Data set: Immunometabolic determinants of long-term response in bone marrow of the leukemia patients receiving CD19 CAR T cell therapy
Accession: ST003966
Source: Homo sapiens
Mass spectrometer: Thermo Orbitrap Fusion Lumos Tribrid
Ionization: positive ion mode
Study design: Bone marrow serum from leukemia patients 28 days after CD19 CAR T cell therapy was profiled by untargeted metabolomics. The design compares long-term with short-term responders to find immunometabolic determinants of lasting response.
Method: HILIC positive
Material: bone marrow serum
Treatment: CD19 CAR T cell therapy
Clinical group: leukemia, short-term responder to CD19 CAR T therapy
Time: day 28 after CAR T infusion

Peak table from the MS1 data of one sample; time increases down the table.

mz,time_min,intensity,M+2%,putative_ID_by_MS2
389.149,7.28,2.6e6,-,
408.059,7.28,2.6e6,-,
490.062,7.28,2.5e6,-,
160.035,7.29,3.9e7,-,
324.041,7.29,3.1e7,-,
116.071,7.29,1.8e7,-,
242.038,7.29,8.6e6,-,
202.031,7.29,4.8e6,-,
284.034,7.29,2.9e6,-,
135.003,7.29,2.9e6,-,
488.047,7.30,8.5e6,-,
406.044,7.30,8.2e6,-,
570.049,7.30,4.6e6,-,
186.985,7.30,2.9e6,-,
652.053,7.30,2.5e6,-,
299.009,7.31,3.5e6,-,
435.009,7.33,9.1e6,-,
269.026,7.33,2.1e6,-,
186.995,7.34,5.7e8,1,
351.001,7.34,3.9e8,2,
104.992,7.34,3.1e8,1,
515.007,7.34,1.9e8,3,
597.011,7.34,6.2e7,5,
679.013,7.34,2.7e7,5,
761.016,7.34,1.6e7,-,
178.289,7.35,4.9e6,-,
310.014,7.35,2.4e6,-,
228.011,7.36,5.2e6,-,
392.017,7.36,4.3e6,-,
268.999,7.37,1.3e9,1,
433.005,7.37,3.5e8,-,
187.006,7.37,3.7e6,-,
351.027,7.37,2.6e6,-,
254.983,7.37,2.3e6,-,
497.998,7.37,2.3e6,-,
333.992,7.38,9.6e6,-,
169.986,7.38,9.5e6,-,
251.989,7.38,5.1e6,-,
187.004,7.38,3.8e6,-,
415.995,7.38,3.8e6,-,
104.995,7.38,3.4e6,-,
126.022,7.38,2.7e6,-,C2H7NO3S [M+H]+
104.996,7.38,2.5e6,-,
285.056,7.39,2.1e6,-,
225.035,7.40,8.9e6,-,
165.013,7.40,2.2e6,-,
174.014,7.45,5.2e6,-,
338.020,7.45,5.2e6,-,
256.017,7.45,3.7e6,-,
420.023,7.45,2.7e6,-,
353.011,7.47,1.5e7,-,
435.013,7.47,8.0e6,-,
167.023,7.48,5.3e7,1,
189.005,7.48,3.9e7,1,
271.008,7.48,2.5e7,2,
333.039,7.48,1.8e7,-,
355.020,7.48,1.4e7,-,
311.057,7.48,1.2e7,-,
437.023,7.48,2.9e6,-,
499.054,7.48,2.8e6,-,
521.036,7.48,2.4e6,-,
249.026,7.48,2.4e6,-,
80.131,7.51,2.1e6,-,
433.005,7.52,5.2e7,-,
515.007,7.52,2.4e7,-,
597.011,7.52,6.7e6,-,
679.013,7.52,2.7e6,-,
312.041,7.57,6.8e6,9,
148.035,7.57,6.8e6,-,
167.023,7.59,1.9e7,1,
189.005,7.59,1.7e7,-,
271.008,7.59,1.1e7,-,
333.039,7.59,7.1e6,-,
353.011,7.59,5.9e6,-,
355.020,7.59,5.8e6,-,
311.057,7.59,4.4e6,-,
162.998,7.60,2.9e6,-,
184.980,7.60,2.8e6,-,
266.983,7.60,2.1e6,-,
203.139,7.78,3.0e6,-,C9H19N2O3+
134.019,7.93,6.4e6,-,
266.098,7.93,2.1e6,-,
184.094,7.94,4.5e7,-,
323.218,7.95,7.9e6,-,C14H31N2O6+
163.109,7.95,3.1e6,-,
102.091,7.95,2.9e6,-,C5H12NO+
162.113,7.96,8.6e8,1,C7H16NO3+
132.066,7.96,8.3e6,-,
103.039,7.96,2.4e6,-,C4H7O3+
90.055,7.97,2.0e7,-,
134.019,7.97,7.2e6,-,
132.077,8.01,1.5e8,-,
329.092,8.01,2.4e6,-,
154.059,8.02,2.2e7,-,
136.048,8.02,1.1e7,-,
176.041,8.02,6.9e6,-,
133.080,8.02,6.5e6,-,
263.146,8.02,3.1e6,-,
307.110,8.02,2.4e6,-,
188.103,8.02,2.3e6,-,C7H14N3O3+
